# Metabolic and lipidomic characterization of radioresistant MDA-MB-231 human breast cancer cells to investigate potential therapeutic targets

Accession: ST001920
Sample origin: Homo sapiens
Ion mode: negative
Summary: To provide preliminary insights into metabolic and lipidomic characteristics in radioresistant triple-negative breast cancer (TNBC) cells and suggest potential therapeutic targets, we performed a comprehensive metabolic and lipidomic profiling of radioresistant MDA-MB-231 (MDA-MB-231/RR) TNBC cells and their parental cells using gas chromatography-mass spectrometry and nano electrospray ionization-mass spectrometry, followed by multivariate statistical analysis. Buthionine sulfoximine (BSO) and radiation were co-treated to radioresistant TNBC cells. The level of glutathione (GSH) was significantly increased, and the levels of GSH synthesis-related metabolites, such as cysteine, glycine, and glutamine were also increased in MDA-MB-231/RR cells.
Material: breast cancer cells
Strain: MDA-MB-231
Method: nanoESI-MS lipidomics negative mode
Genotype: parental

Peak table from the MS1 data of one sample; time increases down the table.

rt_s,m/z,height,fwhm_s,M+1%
88,766.6,2.5e3,12,49
88,1063.3,2.2e3,2,-
88,775.8,2.2e3,2,58
88,549.7,2.1e3,1,-
88,634.6,2.1e3,1,-
88,764.5,2.1e3,3,-
88,1038.7,2.1e3,9,-
88,611.1,4.8e3,4,-
88,613.0,4.5e3,8,-
88,557.1,3.9e3,6,-
88,538.4,3.8e3,4,-
88,640.2,3.5e3,5,60
88,804.5,3.2e3,7,-
88,1066.7,3.0e3,10,-
88,722.7,2.8e3,6,-
88,626.3,2.4e3,3,-
88,601.2,2.3e3,6,-
88,746.8,2.2e3,5,-
88,1096.7,2.2e3,3,-
88,1059.3,2.1e3,5,-
